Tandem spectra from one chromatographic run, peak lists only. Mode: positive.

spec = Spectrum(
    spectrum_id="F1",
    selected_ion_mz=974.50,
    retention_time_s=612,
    moz=[948.3943, 956.3497, 960.1017, 960.3571, 960.6138, 960.8655, 961.1090, 961.3738, 962.3565, 962.8027, 965.5974, 968.5931, 971.3903, 971.6038],
    intensity=[68, 65, 76, 70, 97, 100, 70, 73, 80, 76, 89, 63, 67, 82]
)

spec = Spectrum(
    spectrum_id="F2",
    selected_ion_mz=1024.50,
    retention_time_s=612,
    moz=[1003.1046, 1009.1308, 1011.5206, 1011.8733, 1012.1511, 1012.8046, 1013.6057, 1015.6324, 1015.8992, 1016.1483, 1016.4094, 1018.0604, 1019.6390, 1021.3484],
    intensity=[72, 82, 79, 82, 72, 70, 79, 88, 74, 77, 83, 100, 72, 65]
)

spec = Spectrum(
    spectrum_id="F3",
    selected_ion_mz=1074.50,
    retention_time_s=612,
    moz=[1043.9498, 1054.0507, 1054.8275, 1055.0822, 1055.5853, 1056.3674, 1056.5728, 1058.4163, 1061.5901, 1065.3345, 1067.8380, 1070.6223, 1071.4436, 1071.6730],
    intensity=[60, 83, 58, 100, 80, 67, 75, 73, 58, 61, 72, 55, 58, 69]
)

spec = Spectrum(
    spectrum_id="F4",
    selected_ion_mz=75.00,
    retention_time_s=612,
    moz=[53.0013, 53.0384, 58.0685, 59.0507, 60.0478, 60.0798, 61.0390, 69.0434, 70.0506],
    intensity=[22, 4, 10, 100, 8, 8, 24, 18, 5]
)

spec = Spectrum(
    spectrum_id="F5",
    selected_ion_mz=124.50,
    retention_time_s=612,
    moz=[56.0484, 58.0643, 59.0486, 59.0714, 65.0379, 67.0535, 70.0646, 72.0812, 73.0658, 77.0381, 109.0088, 118.0859, 119.0913, 122.0956],
    intensity=[7, 77, 29, 23, 15, 8, 9, 14, 12, 10, 8, 100, 11, 10]
)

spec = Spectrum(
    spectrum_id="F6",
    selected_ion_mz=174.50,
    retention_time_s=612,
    moz=[73.0652, 93.0651, 103.0502, 130.0653, 131.0696, 135.0448, 149.0252, 152.1469, 159.0797, 162.1118, 163.0394, 163.1171, 170.0942, 171.1006],
    intensity=[8, 6, 11, 100, 12, 11, 14, 5, 8, 31, 5, 8, 7, 5]
)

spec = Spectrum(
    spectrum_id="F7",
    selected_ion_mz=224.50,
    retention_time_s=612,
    moz=[73.0643, 93.0697, 119.0505, 121.0635, 129.0677, 149.0221, 159.0663, 165.0561, 177.0558, 198.1493, 205.1590, 207.1642, 218.2126, 220.1826],
    intensity=[47, 38, 22, 30, 28, 100, 37, 44, 27, 23, 67, 33, 57, 26]
)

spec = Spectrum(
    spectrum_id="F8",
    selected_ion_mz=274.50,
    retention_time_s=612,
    moz=[57.0695, 85.0274, 121.0265, 149.0223, 150.0266, 205.0850, 227.1226, 241.0948, 255.1097, 265.1838, 271.1447],
    intensity=[3, 7, 3, 100, 16, 5, 4, 10, 7, 4, 4]
)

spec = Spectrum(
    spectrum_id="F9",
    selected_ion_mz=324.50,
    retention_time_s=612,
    moz=[213.1015, 226.0731, 229.0960, 240.0859, 241.0964, 242.0987, 255.1123, 257.1250, 283.1055, 284.1053, 301.1178, 302.1232, 303.1315, 315.1303],
    intensity=[18, 27, 17, 21, 83, 13, 35, 16, 92, 18, 100, 22, 33, 13]
)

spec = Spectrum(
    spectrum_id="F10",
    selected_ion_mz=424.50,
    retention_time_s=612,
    moz=[133.0880, 207.0329, 221.0856, 295.1081, 299.1404, 300.1389, 357.2105, 398.2556, 407.1642, 409.0624, 413.2769, 415.2683, 416.2525, 418.2291],
    intensity=[76, 49, 47, 75, 82, 39, 43, 45, 39, 43, 100, 52, 42, 38]
)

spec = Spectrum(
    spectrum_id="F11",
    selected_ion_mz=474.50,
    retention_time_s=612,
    moz=[147.0645, 207.0311, 221.0835, 288.1583, 295.1006, 341.0200, 342.0224, 429.0838, 445.1207, 446.1199, 451.2306, 453.2184, 464.1890, 465.2077],
    intensity=[32, 27, 30, 53, 32, 100, 27, 47, 81, 28, 87, 30, 60, 42]
)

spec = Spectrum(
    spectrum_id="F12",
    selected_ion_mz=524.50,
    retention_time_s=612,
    moz=[147.0572, 281.0504, 282.0501, 283.0478, 415.0346, 462.2665, 463.2813, 487.3152, 503.1090, 504.1184, 506.2579, 509.2595, 513.2117, 519.1391],
    intensity=[27, 100, 25, 19, 15, 23, 22, 16, 33, 18, 16, 25, 22, 32]
)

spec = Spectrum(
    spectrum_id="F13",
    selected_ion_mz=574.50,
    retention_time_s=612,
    moz=[221.0806, 347.2193, 551.2188, 553.2422, 553.3047, 555.3066, 558.2938, 559.4749, 564.3625, 567.2753, 569.2368, 569.3086, 570.3311, 571.2709],
    intensity=[50, 55, 41, 48, 48, 53, 100, 41, 96, 51, 57, 64, 39, 57]
)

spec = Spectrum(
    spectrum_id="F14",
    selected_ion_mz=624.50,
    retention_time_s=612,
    moz=[203.0035, 221.0828, 281.0515, 301.0388, 355.0731, 554.1963, 608.3529, 610.1841, 611.1919, 612.1848, 613.1846, 615.4526, 617.4785, 619.4922],
    intensity=[22, 28, 18, 36, 45, 20, 25, 100, 50, 41, 26, 17, 22, 36]
)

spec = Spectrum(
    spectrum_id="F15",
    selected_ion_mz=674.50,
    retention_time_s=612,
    moz=[355.1244, 359.2007, 498.2337, 652.3939, 654.3758, 655.3566, 657.3466, 659.3092, 664.4110, 665.4170, 669.3710, 670.3685, 671.3373, 672.3199],
    intensity=[56, 40, 40, 49, 55, 44, 45, 44, 100, 46, 47, 41, 47, 49]
)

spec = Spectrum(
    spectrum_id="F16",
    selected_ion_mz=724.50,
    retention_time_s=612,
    moz=[539.2559, 699.2914, 699.7818, 701.3669, 707.4457, 708.4361, 709.4449, 710.4524, 712.2243, 713.4008, 715.2964, 716.3015, 717.2965, 718.2778],
    intensity=[27, 17, 12, 27, 14, 23, 13, 12, 13, 17, 100, 45, 16, 13]
)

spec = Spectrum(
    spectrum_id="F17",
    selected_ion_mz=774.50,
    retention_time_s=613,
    moz=[751.4667, 752.4595, 753.2472, 754.2603, 754.4664, 759.2269, 759.3836, 762.2307, 764.8918, 765.0886, 766.4537, 768.4893, 769.4846, 770.4841],
    intensity=[61, 30, 30, 23, 25, 22, 23, 28, 23, 22, 25, 100, 56, 36]
)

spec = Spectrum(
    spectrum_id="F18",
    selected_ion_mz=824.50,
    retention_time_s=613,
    moz=[795.4924, 803.4266, 804.4828, 808.8484, 809.3179, 810.3136, 812.5154, 813.3073, 813.5151, 817.4935, 820.7111, 821.2844, 821.5052, 822.5056],
    intensity=[49, 43, 36, 37, 55, 45, 78, 35, 44, 100, 34, 46, 46, 44]
)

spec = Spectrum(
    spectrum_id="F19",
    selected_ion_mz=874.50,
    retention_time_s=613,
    moz=[853.7464, 854.3470, 857.5456, 857.7329, 859.3671, 860.5401, 860.7416, 863.5296, 864.5316, 866.3080, 866.5301, 867.3220, 872.5541, 872.8082],
    intensity=[71, 89, 100, 85, 77, 73, 80, 98, 77, 87, 85, 80, 75, 76]
)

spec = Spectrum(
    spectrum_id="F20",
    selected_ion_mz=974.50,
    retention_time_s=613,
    moz=[942.0886, 952.1743, 955.8342, 956.8377, 957.8117, 960.1182, 960.3591, 960.6053, 960.8559, 961.1108, 961.5911, 964.3676, 969.5997, 970.3708],
    intensity=[46, 48, 57, 51, 44, 44, 90, 76, 100, 51, 52, 49, 44, 55]
)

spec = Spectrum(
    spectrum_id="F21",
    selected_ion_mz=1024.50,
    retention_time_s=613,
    moz=[988.3786, 993.3810, 1002.6038, 1003.5983, 1004.8427, 1008.3723, 1012.8997, 1013.6091, 1015.6353, 1016.4104, 1016.6299, 1020.8672, 1021.1447, 1021.6233],
    intensity=[63, 83, 85, 69, 73, 85, 71, 64, 80, 100, 91, 63, 82, 86]
)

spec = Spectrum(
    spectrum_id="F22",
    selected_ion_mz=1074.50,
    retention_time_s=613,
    moz=[1043.4125, 1053.8048, 1054.5870, 1054.8104, 1055.0883, 1055.3318, 1055.5559, 1055.8397, 1058.2518, 1064.3027, 1064.5660, 1065.1116, 1066.6564, 1067.1462],
    intensity=[45, 56, 51, 62, 45, 67, 100, 46, 49, 45, 54, 52, 47, 48]
)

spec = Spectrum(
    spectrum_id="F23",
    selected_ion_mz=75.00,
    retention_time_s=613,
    moz=[53.0035, 55.0540, 58.0699, 59.0536, 60.0464, 60.0827, 61.0398, 65.0389, 67.0498, 69.0445, 70.0652, 72.0439],
    intensity=[8, 7, 16, 100, 7, 9, 19, 3, 8, 30, 3, 4]
)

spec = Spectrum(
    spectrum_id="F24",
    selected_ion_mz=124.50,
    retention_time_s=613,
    moz=[58.0644, 59.0488, 59.0716, 65.0385, 70.0643, 72.0804, 73.0641, 79.0536, 115.0569, 118.0868, 119.0905, 121.0292, 122.0329, 122.0936],
    intensity=[62, 24, 22, 12, 7, 6, 12, 6, 8, 100, 8, 13, 9, 7]
)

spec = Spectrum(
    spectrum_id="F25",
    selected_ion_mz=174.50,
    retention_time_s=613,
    moz=[77.0395, 91.0554, 103.0496, 105.0716, 107.0487, 130.0652, 131.0671, 133.0678, 135.0459, 149.0215, 159.0829, 161.0957, 162.1111, 170.0955],
    intensity=[9, 10, 23, 10, 12, 100, 18, 10, 12, 19, 8, 12, 41, 15]
)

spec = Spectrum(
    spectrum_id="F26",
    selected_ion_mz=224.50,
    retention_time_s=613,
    moz=[73.0646, 91.0539, 93.0700, 149.0228, 159.0651, 165.0557, 177.0562, 205.1602, 207.1605, 217.1090, 218.2133, 219.1713, 220.1842, 222.1137],
    intensity=[34, 25, 30, 100, 32, 34, 21, 59, 30, 30, 42, 25, 35, 33]
)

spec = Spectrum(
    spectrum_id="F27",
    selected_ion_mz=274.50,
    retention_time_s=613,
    moz=[57.0689, 85.0266, 121.0289, 149.0225, 150.0265, 205.0843, 225.1008, 226.0786, 227.1279, 241.0959, 255.1135],
    intensity=[3, 6, 4, 100, 8, 11, 3, 4, 4, 6, 4]
)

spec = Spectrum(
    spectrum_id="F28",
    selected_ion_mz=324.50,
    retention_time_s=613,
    moz=[212.0945, 213.1022, 226.0730, 229.0970, 240.0887, 241.0968, 242.1012, 255.1135, 257.1279, 283.1087, 284.1079, 301.1192, 302.1239, 303.1308],
    intensity=[14, 14, 34, 16, 15, 97, 15, 37, 17, 81, 15, 100, 19, 28]
)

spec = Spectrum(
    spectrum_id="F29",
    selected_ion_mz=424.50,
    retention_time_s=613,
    moz=[89.0590, 133.0853, 185.1167, 221.0851, 273.1328, 295.1078, 297.1033, 299.1381, 393.0776, 405.1838, 407.1935, 413.1193, 413.2726, 415.2553],
    intensity=[47, 62, 32, 44, 31, 43, 44, 49, 31, 32, 39, 32, 100, 45]
)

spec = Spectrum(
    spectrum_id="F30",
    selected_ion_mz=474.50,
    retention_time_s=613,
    moz=[147.0632, 221.0840, 288.1573, 341.0165, 369.1251, 429.0875, 430.0888, 445.1177, 446.1191, 451.2323, 453.2080, 459.1722, 459.2706, 464.1945],
    intensity=[30, 30, 62, 79, 27, 76, 32, 93, 29, 100, 41, 29, 32, 80]
)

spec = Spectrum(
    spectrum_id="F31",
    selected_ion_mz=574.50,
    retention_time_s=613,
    moz=[221.0830, 347.2195, 365.2332, 553.2998, 554.1910, 554.2772, 557.3052, 560.3346, 562.3611, 565.2333, 565.3559, 566.3484, 567.2994, 571.2864],
    intensity=[100, 80, 61, 78, 44, 43, 77, 72, 53, 59, 49, 49, 55, 66]
)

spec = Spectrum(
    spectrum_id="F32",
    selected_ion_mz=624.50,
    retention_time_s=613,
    moz=[221.0843, 301.0392, 355.0699, 356.0695, 357.0678, 610.1866, 611.1866, 611.3081, 612.1855, 613.3221, 615.4406, 618.4702, 619.4952, 620.5010],
    intensity=[36, 43, 91, 28, 25, 100, 74, 28, 50, 27, 26, 25, 56, 30]
)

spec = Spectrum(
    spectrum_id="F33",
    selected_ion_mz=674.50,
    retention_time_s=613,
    moz=[301.0386, 355.0623, 355.1262, 357.1418, 480.2165, 498.2276, 655.3114, 657.3503, 658.4173, 659.3119, 664.4055, 665.4192, 669.3707, 671.3306],
    intensity=[43, 45, 49, 46, 50, 55, 89, 100, 55, 71, 85, 61, 74, 56]
)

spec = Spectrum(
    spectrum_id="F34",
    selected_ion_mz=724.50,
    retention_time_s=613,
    moz=[539.2598, 698.7911, 699.2847, 701.3746, 703.3522, 707.4377, 708.4430, 709.4413, 710.4457, 712.2343, 714.3965, 715.2908, 716.2999, 717.2869],
    intensity=[43, 17, 14, 23, 11, 16, 31, 20, 13, 14, 13, 100, 33, 19]
)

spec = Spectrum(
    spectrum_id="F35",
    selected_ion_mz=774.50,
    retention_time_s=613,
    moz=[751.4665, 752.4680, 754.4551, 756.4680, 758.2123, 759.2333, 759.3938, 760.2338, 761.2422, 765.2761, 765.4690, 768.4897, 769.4818, 770.4833],
    intensity=[49, 30, 27, 24, 25, 36, 29, 26, 25, 26, 30, 100, 67, 27]
)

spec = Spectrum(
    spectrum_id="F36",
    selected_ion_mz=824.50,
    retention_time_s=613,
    moz=[795.4991, 803.4011, 804.7029, 809.3161, 809.5118, 812.5245, 812.9252, 813.1135, 813.3179, 813.5188, 816.3130, 817.4881, 821.5006, 821.7659],
    intensity=[47, 41, 38, 39, 47, 81, 44, 58, 56, 50, 47, 100, 41, 46]
)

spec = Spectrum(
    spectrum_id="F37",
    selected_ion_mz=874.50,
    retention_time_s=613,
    moz=[847.7578, 849.5461, 853.5317, 854.3275, 855.5298, 856.1462, 857.3474, 857.5311, 859.7463, 860.5278, 861.1387, 862.7800, 872.3082, 872.5466],
    intensity=[64, 78, 64, 68, 64, 68, 64, 92, 73, 97, 84, 66, 90, 100]
)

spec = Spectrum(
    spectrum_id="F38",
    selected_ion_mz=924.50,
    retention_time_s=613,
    moz=[900.5587, 901.5505, 901.9594, 902.1837, 903.7540, 904.5682, 904.8144, 905.0735, 905.3503, 905.5698, 908.3436, 911.5473, 917.5551, 918.5565],
    intensity=[51, 57, 51, 68, 51, 77, 100, 81, 80, 71, 50, 61, 49, 48]
)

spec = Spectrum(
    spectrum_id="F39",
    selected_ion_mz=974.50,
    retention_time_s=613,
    moz=[956.3429, 960.1005, 960.3611, 960.6095, 960.8538, 961.1021, 962.3090, 967.0487, 968.8173, 970.3493, 970.5863, 970.9781, 971.3472, 971.5980],
    intensity=[53, 56, 100, 96, 53, 53, 48, 64, 58, 68, 67, 62, 54, 89]
)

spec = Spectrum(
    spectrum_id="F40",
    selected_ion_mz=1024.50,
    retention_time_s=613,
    moz=[1003.3809, 1011.5598, 1011.8845, 1012.8248, 1013.0330, 1014.0196, 1014.3598, 1015.3707, 1015.8701, 1017.1404, 1018.3336, 1020.3825, 1020.6184, 1022.6017],
    intensity=[89, 77, 75, 89, 79, 88, 73, 84, 96, 75, 88, 73, 100, 74]
)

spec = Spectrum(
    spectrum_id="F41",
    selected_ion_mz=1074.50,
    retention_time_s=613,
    moz=[1047.6354, 1054.8293, 1055.0840, 1055.3335, 1055.5808, 1055.8503, 1057.6550, 1058.0259, 1059.4520, 1064.0245, 1064.5804, 1065.5665, 1066.1514, 1071.4327],
    intensity=[55, 97, 87, 100, 54, 68, 54, 92, 54, 65, 71, 54, 57, 51]
)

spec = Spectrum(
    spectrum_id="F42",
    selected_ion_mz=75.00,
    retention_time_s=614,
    moz=[53.0024, 53.0379, 55.0530, 56.0491, 58.0644, 59.0491, 60.0461, 60.0796, 61.0351, 63.0277, 67.0552, 69.0438, 70.0646],
    intensity=[11, 3, 5, 5, 3, 100, 11, 3, 13, 5, 6, 18, 4]
)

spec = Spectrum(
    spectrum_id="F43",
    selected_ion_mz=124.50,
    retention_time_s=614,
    moz=[58.0647, 59.0496, 59.0716, 65.0381, 70.0634, 72.0794, 73.0646, 77.0362, 95.0438, 114.0908, 115.0574, 117.0682, 118.0858, 121.0309],
    intensity=[68, 19, 22, 18, 15, 10, 15, 7, 7, 9, 9, 9, 100, 12]
)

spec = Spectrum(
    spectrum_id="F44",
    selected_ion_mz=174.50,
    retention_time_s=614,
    moz=[73.0660, 77.0381, 103.0466, 105.0682, 107.0491, 130.0644, 131.0674, 135.0438, 149.0227, 162.1120, 163.0393, 163.1187, 169.0903, 170.0941],
    intensity=[10, 13, 16, 13, 16, 100, 17, 18, 27, 41, 13, 9, 10, 10]
)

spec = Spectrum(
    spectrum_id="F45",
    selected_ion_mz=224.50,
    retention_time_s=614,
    moz=[93.0676, 119.0465, 129.0679, 149.0225, 159.0645, 165.0540, 180.1414, 198.1483, 205.1565, 207.1572, 217.1039, 218.2088, 219.1743, 220.1773],
    intensity=[25, 31, 29, 100, 40, 54, 30, 26, 91, 44, 33, 61, 37, 37]
)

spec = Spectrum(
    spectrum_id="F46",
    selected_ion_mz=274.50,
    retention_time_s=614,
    moz=[57.0702, 85.0279, 121.0290, 149.0244, 150.0261, 201.0506, 205.0878, 227.1303, 241.0979, 255.1932],
    intensity=[4, 7, 4, 100, 14, 4, 8, 3, 4, 4]
)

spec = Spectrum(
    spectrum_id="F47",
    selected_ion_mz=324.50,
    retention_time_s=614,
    moz=[148.0762, 191.0836, 212.0990, 213.1009, 226.0762, 240.0917, 241.0978, 255.1136, 257.1272, 283.1063, 285.1236, 301.1181, 302.1227, 303.1328],
    intensity=[16, 21, 17, 22, 20, 19, 81, 30, 25, 91, 20, 100, 29, 28]
)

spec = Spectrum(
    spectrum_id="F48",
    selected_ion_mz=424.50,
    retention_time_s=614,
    moz=[89.0587, 133.0842, 177.1105, 207.0297, 221.0831, 299.1370, 341.0174, 409.1772, 413.2703, 414.2791, 416.2459, 417.2244, 419.2217, 421.2307],
    intensity=[56, 70, 29, 29, 35, 66, 28, 54, 100, 40, 39, 34, 35, 30]
)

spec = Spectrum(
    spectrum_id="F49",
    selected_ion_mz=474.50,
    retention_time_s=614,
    moz=[147.0669, 221.0848, 288.1580, 341.0174, 342.0171, 429.0891, 445.1186, 446.1213, 447.1137, 451.2206, 453.2113, 459.1647, 460.1814, 464.1911],
    intensity=[31, 44, 34, 58, 29, 39, 100, 59, 27, 78, 46, 43, 33, 64]
)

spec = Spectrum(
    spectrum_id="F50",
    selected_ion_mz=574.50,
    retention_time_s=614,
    moz=[133.0844, 221.0822, 347.2238, 365.2340, 554.1898, 557.1971, 557.3008, 559.4816, 561.2202, 563.4144, 564.3528, 567.2643, 569.3211, 571.2708],
    intensity=[60, 85, 85, 78, 57, 73, 59, 69, 100, 58, 63, 71, 60, 69]
)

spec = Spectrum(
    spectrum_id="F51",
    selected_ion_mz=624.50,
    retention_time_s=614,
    moz=[203.0012, 221.0840, 301.0386, 355.0693, 356.0720, 554.1923, 608.3664, 610.1840, 611.1794, 612.1791, 613.1887, 617.4553, 618.4703, 619.4907],
    intensity=[28, 32, 44, 76, 27, 27, 37, 100, 78, 52, 24, 20, 23, 43]
)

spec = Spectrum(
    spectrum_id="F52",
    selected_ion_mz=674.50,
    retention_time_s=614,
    moz=[355.1214, 429.0868, 430.0858, 498.2294, 575.1110, 654.3521, 655.3234, 656.3020, 657.3279, 658.3910, 664.4073, 665.4209, 669.3646, 670.3644],
    intensity=[77, 51, 44, 45, 56, 43, 66, 46, 45, 49, 100, 56, 76, 52]
)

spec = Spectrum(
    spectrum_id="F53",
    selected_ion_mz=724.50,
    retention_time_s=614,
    moz=[539.2554, 698.7964, 699.2821, 699.7770, 701.3672, 707.4227, 708.4304, 709.4359, 712.2358, 713.3870, 715.2930, 716.2956, 717.2782, 722.4236],
    intensity=[29, 19, 20, 13, 24, 15, 28, 19, 14, 20, 100, 50, 28, 12]
)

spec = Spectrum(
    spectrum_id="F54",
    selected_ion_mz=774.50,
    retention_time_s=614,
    moz=[751.4729, 752.4699, 753.2888, 758.2296, 759.2152, 759.3571, 764.4598, 765.0891, 765.4543, 768.2857, 768.4889, 769.2991, 769.4910, 770.4982],
    intensity=[43, 28, 21, 28, 40, 22, 22, 31, 26, 22, 100, 23, 51, 25]
)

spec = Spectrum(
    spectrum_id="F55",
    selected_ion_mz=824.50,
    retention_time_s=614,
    moz=[795.4940, 804.4908, 805.4241, 808.8322, 809.3209, 812.5256, 812.9195, 813.1171, 813.3116, 813.5248, 813.7193, 817.4911, 818.5052, 821.5131],
    intensity=[41, 42, 37, 33, 32, 100, 38, 40, 38, 43, 34, 56, 44, 35]
)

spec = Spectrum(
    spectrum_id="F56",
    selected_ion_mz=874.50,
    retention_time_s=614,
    moz=[849.5283, 853.5308, 856.9008, 857.1431, 857.5318, 858.3438, 860.0948, 860.5245, 865.9307, 868.1299, 868.4952, 871.5411, 871.8782, 872.8024],
    intensity=[66, 58, 62, 78, 64, 61, 64, 80, 59, 68, 100, 59, 65, 80]
)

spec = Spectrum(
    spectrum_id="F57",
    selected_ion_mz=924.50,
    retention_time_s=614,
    moz=[898.3512, 900.3300, 900.5613, 900.8354, 901.9670, 904.5666, 904.8269, 905.0719, 905.3269, 905.5591, 905.7873, 909.5611, 910.5551, 915.5706],
    intensity=[44, 54, 70, 59, 53, 60, 100, 72, 96, 63, 70, 57, 73, 58]
)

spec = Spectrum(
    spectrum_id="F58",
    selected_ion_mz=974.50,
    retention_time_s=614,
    moz=[949.1946, 956.1431, 956.5948, 960.3605, 960.5997, 960.8582, 961.1033, 964.5599, 966.5753, 970.0796, 970.3528, 971.3864, 971.5977, 972.2026],
    intensity=[43, 65, 47, 62, 61, 100, 51, 62, 63, 44, 45, 45, 53, 47]
)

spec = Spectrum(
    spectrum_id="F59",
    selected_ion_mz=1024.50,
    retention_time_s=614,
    moz=[988.1206, 988.6123, 1001.5999, 1002.6038, 1008.6143, 1009.5772, 1012.3937, 1015.6212, 1015.8915, 1016.4019, 1016.6156, 1019.6194, 1020.1109, 1020.9841],
    intensity=[62, 64, 70, 72, 63, 79, 66, 63, 65, 100, 71, 68, 84, 83]
)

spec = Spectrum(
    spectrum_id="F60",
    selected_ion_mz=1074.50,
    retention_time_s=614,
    moz=[1052.8683, 1054.5784, 1054.8422, 1055.5217, 1056.5643, 1058.6492, 1059.0958, 1060.5697, 1064.5582, 1065.6017, 1069.4491, 1070.3728, 1071.6750, 1071.9088],
    intensity=[56, 66, 100, 81, 55, 89, 55, 55, 55, 89, 54, 65, 61, 55]
)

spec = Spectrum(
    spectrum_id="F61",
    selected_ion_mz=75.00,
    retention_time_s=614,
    moz=[52.0261, 53.0035, 53.0394, 54.0023, 55.0555, 56.0512, 58.0659, 59.0498, 60.0538, 61.0289, 61.0396, 69.0446, 70.0654, 72.0436],
    intensity=[3, 13, 5, 3, 6, 3, 5, 100, 8, 4, 7, 16, 5, 3]
)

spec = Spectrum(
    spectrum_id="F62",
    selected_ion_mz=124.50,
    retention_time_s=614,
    moz=[58.0656, 59.0493, 59.0730, 65.0394, 70.0667, 72.0816, 73.0651, 77.0410, 91.0551, 114.0666, 116.0718, 118.0860, 119.0910, 121.0307],
    intensity=[56, 21, 15, 13, 9, 10, 14, 12, 11, 7, 9, 100, 5, 10]
)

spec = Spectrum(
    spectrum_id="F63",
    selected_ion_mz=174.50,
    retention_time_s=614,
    moz=[77.0374, 84.9583, 91.0538, 103.0517, 107.0486, 120.0767, 128.0585, 130.0636, 135.0438, 149.0236, 157.0868, 161.1012, 162.1108, 163.0370],
    intensity=[10, 9, 9, 12, 10, 10, 8, 100, 24, 20, 12, 9, 45, 13]
)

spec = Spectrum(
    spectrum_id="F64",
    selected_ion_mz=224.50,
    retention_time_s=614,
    moz=[73.0640, 91.0536, 93.0704, 129.0716, 145.1021, 149.0222, 159.0629, 165.0517, 205.1592, 207.1636, 217.1084, 218.2133, 219.1773, 220.1808],
    intensity=[41, 32, 28, 25, 33, 100, 28, 29, 82, 42, 31, 27, 25, 47]
)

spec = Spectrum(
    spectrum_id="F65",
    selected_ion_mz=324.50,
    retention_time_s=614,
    moz=[148.0750, 212.0921, 226.0743, 229.0956, 241.0981, 242.1016, 255.1089, 257.1273, 283.1088, 284.1108, 285.1208, 301.1223, 302.1218, 303.1333],
    intensity=[15, 15, 22, 16, 72, 15, 30, 26, 92, 18, 19, 100, 24, 39]
)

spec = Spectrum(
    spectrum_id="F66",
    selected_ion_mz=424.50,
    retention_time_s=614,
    moz=[89.0587, 112.8942, 133.0851, 149.0236, 207.0319, 221.0836, 295.1014, 299.1376, 392.1114, 397.2447, 407.2214, 409.1906, 413.2727, 415.2578],
    intensity=[69, 50, 100, 38, 56, 50, 47, 77, 37, 38, 48, 54, 97, 50]
)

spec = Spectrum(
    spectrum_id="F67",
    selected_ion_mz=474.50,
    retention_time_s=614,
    moz=[147.0662, 221.0857, 295.1077, 341.0191, 342.0212, 369.1218, 429.0880, 445.1212, 446.1234, 447.1169, 451.2318, 453.2205, 458.2766, 464.1930],
    intensity=[42, 58, 39, 91, 46, 34, 76, 100, 42, 42, 64, 38, 32, 62]
)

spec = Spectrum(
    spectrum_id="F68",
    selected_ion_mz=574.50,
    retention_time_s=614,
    moz=[221.0786, 317.1129, 347.2244, 552.3041, 555.2560, 560.3941, 563.4015, 564.3395, 565.2914, 567.2485, 568.2449, 569.2756, 570.3611, 571.2548],
    intensity=[85, 55, 74, 60, 56, 69, 59, 54, 64, 66, 56, 80, 87, 100]
)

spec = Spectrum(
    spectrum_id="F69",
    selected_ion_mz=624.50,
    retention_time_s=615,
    moz=[202.9973, 221.0796, 301.0367, 355.0707, 554.1809, 607.4147, 608.3525, 610.1852, 611.1827, 611.2948, 612.1880, 616.4210, 617.4686, 619.4858],
    intensity=[26, 44, 49, 51, 43, 32, 44, 100, 74, 23, 32, 25, 42, 57]
)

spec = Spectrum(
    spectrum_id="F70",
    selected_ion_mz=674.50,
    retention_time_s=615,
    moz=[301.0341, 355.0566, 429.0917, 554.1910, 575.1140, 647.3916, 655.3367, 656.3256, 657.3456, 658.3926, 659.3094, 664.4116, 665.4156, 669.3671],
    intensity=[86, 58, 60, 63, 58, 78, 100, 82, 66, 61, 54, 62, 93, 56]
)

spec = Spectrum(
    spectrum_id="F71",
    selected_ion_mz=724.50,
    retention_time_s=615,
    moz=[539.2634, 698.7878, 699.3006, 699.7831, 701.3660, 707.4394, 708.4404, 709.4583, 710.4371, 713.3853, 715.2979, 716.2972, 717.2996, 718.2890],
    intensity=[36, 17, 16, 21, 23, 24, 36, 21, 17, 25, 100, 52, 25, 19]
)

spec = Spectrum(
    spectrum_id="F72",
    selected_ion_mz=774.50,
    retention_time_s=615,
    moz=[751.4729, 752.4724, 753.2614, 755.2725, 758.2327, 759.2170, 759.4092, 760.2206, 765.2855, 765.4529, 768.4955, 768.6934, 769.4910, 770.4880],
    intensity=[65, 55, 35, 35, 62, 53, 43, 33, 30, 37, 100, 42, 95, 52]
)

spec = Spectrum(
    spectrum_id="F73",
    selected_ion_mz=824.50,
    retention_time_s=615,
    moz=[795.5008, 806.9802, 807.4816, 808.8412, 809.9233, 812.3254, 812.5178, 813.1271, 813.2985, 813.5231, 816.3172, 817.4140, 818.5073, 821.5292],
    intensity=[85, 48, 44, 66, 61, 48, 100, 44, 38, 74, 46, 39, 56, 50]
)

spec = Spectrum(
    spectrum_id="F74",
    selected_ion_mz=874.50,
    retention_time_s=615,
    moz=[853.5427, 854.1355, 854.3386, 854.5269, 857.3378, 857.5422, 860.3298, 860.5254, 861.7336, 866.3356, 868.5125, 869.5181, 870.5113, 872.5527],
    intensity=[56, 38, 40, 46, 51, 48, 42, 57, 46, 38, 100, 53, 38, 49]
)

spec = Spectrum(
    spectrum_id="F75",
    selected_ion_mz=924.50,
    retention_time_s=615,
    moz=[900.3243, 900.5626, 901.9575, 904.5591, 904.8152, 905.0658, 905.3406, 905.5594, 906.0868, 906.3466, 906.5502, 909.5624, 910.5499, 912.5535],
    intensity=[64, 71, 63, 77, 93, 57, 100, 69, 55, 49, 56, 49, 58, 50]
)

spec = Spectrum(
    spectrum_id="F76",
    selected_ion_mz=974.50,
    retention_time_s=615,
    moz=[952.5867, 953.3483, 954.4010, 956.3590, 958.5910, 960.1114, 960.3533, 960.6103, 960.8596, 962.5948, 964.3896, 969.6031, 971.6008, 971.7866],
    intensity=[64, 53, 56, 59, 61, 69, 76, 100, 84, 52, 74, 54, 65, 65]
)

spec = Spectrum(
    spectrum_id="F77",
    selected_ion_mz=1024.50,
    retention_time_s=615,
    moz=[1002.8683, 1004.6062, 1008.1181, 1010.1896, 1011.5186, 1011.8765, 1012.1460, 1013.4415, 1015.8876, 1016.3986, 1016.6368, 1019.5974, 1019.8208, 1021.8295],
    intensity=[56, 50, 64, 50, 55, 73, 48, 64, 52, 100, 95, 48, 56, 73]
)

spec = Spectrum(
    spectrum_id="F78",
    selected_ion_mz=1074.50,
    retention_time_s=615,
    moz=[1043.6573, 1050.6282, 1053.8748, 1054.5957, 1055.0686, 1055.3390, 1055.5518, 1056.5878, 1061.1194, 1063.4160, 1064.5779, 1065.3394, 1071.4155, 1071.6747],
    intensity=[64, 83, 78, 66, 100, 77, 86, 93, 68, 82, 90, 67, 63, 63]
)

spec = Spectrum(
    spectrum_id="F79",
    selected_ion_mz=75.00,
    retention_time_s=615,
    moz=[53.0039, 53.0399, 56.0489, 57.0331, 58.0286, 59.0506, 60.0524, 61.0393, 69.0448],
    intensity=[4, 4, 4, 5, 3, 100, 13, 9, 12]
)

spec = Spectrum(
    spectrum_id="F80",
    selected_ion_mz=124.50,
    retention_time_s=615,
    moz=[58.0652, 59.0485, 59.0712, 65.0383, 70.0650, 72.0798, 73.0648, 78.0456, 79.0536, 89.0580, 91.0548, 115.0605, 118.0857, 121.0294],
    intensity=[74, 34, 25, 12, 12, 20, 12, 9, 9, 14, 13, 9, 100, 16]
)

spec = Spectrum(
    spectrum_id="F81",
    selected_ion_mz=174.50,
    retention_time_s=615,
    moz=[103.0527, 128.0522, 130.0654, 131.0721, 133.0631, 135.0443, 149.0248, 149.1182, 157.0960, 159.0874, 162.1105, 163.0400, 163.1245, 170.0965],
    intensity=[12, 10, 100, 13, 16, 33, 24, 13, 12, 16, 57, 11, 14, 11]
)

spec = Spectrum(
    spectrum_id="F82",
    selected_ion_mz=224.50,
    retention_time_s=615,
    moz=[73.0632, 93.0691, 129.0704, 149.0234, 159.0658, 165.0538, 177.0553, 198.1507, 205.1614, 207.1609, 217.1061, 218.2132, 220.1836, 222.1115],
    intensity=[43, 26, 28, 100, 39, 51, 30, 29, 73, 29, 36, 51, 32, 26]
)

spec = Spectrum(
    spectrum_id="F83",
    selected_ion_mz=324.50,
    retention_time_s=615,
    moz=[89.0584, 133.0845, 177.1104, 226.0723, 240.0892, 241.0939, 255.1120, 257.1251, 283.1059, 285.1128, 301.1167, 302.1187, 303.1297, 315.1328],
    intensity=[21, 21, 18, 25, 17, 77, 43, 27, 99, 25, 100, 23, 35, 18]
)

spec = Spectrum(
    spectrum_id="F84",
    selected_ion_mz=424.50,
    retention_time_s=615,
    moz=[89.0594, 133.0859, 177.1128, 185.1171, 221.0853, 295.1083, 398.2574, 407.1687, 409.1865, 413.2784, 414.2766, 415.2552, 416.2624, 418.2163],
    intensity=[47, 87, 41, 52, 55, 44, 46, 38, 69, 100, 34, 34, 36, 35]
)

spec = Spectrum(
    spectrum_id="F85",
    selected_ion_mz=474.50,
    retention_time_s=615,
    moz=[221.0852, 295.1041, 341.0193, 342.0204, 369.1262, 429.0914, 430.0874, 431.0923, 445.1246, 446.1246, 447.1210, 451.2341, 453.2197, 464.1979],
    intensity=[32, 27, 73, 31, 40, 72, 43, 30, 100, 46, 36, 70, 46, 46]
)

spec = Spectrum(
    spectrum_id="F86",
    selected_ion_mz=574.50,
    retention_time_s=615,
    moz=[221.0831, 347.2190, 365.2361, 551.2072, 553.2571, 553.3248, 558.2888, 560.3652, 561.4011, 565.3577, 567.2633, 568.2676, 569.2798, 570.3064],
    intensity=[100, 65, 49, 61, 48, 57, 51, 75, 57, 56, 49, 53, 83, 82]
)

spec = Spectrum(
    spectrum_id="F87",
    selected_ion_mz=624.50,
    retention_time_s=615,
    moz=[202.9986, 221.0803, 301.0362, 355.0709, 554.1790, 608.3435, 609.3373, 610.1818, 611.1777, 612.1765, 613.3162, 617.4704, 619.4821, 620.4858],
    intensity=[30, 39, 51, 71, 31, 46, 29, 100, 63, 63, 37, 68, 57, 31]
)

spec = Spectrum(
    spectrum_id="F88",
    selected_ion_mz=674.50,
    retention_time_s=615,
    moz=[301.0378, 554.1879, 575.1133, 634.1370, 647.3801, 654.3605, 655.3204, 656.3212, 657.3261, 658.4185, 663.4053, 664.4156, 665.4175, 669.3542],
    intensity=[66, 79, 60, 51, 67, 50, 100, 51, 70, 59, 53, 67, 73, 56]
)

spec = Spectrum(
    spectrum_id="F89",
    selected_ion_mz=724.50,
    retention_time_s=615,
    moz=[539.2614, 691.4109, 692.4027, 698.7874, 699.2832, 699.7795, 701.3740, 703.3381, 704.3459, 708.4379, 713.3994, 715.2958, 716.2941, 717.2932],
    intensity=[34, 12, 14, 16, 27, 20, 22, 12, 13, 22, 14, 100, 30, 15]
)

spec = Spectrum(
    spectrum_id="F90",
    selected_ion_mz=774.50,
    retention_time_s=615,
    moz=[751.4733, 752.4702, 753.2546, 758.2159, 759.2332, 759.3924, 760.2099, 760.4236, 765.4638, 768.2818, 768.4872, 768.6989, 769.4863, 770.4818],
    intensity=[27, 40, 32, 37, 30, 29, 29, 27, 37, 26, 100, 28, 41, 25]
)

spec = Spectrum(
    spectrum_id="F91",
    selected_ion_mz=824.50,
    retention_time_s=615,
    moz=[795.4921, 803.4019, 807.4827, 807.6915, 808.8309, 809.7194, 810.5087, 811.4995, 812.5122, 813.1138, 813.3181, 813.5181, 817.4616, 818.4881],
    intensity=[56, 48, 39, 44, 39, 42, 42, 39, 100, 65, 37, 67, 82, 65]
)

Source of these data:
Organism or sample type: Homo sapiens
Mass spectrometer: TripleTOF 5600+
Study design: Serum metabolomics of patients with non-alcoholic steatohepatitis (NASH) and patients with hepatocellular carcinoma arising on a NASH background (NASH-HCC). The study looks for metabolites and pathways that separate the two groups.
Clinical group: NASH without carcinoma
Method: SWATH positive mode
Material: serum
Project: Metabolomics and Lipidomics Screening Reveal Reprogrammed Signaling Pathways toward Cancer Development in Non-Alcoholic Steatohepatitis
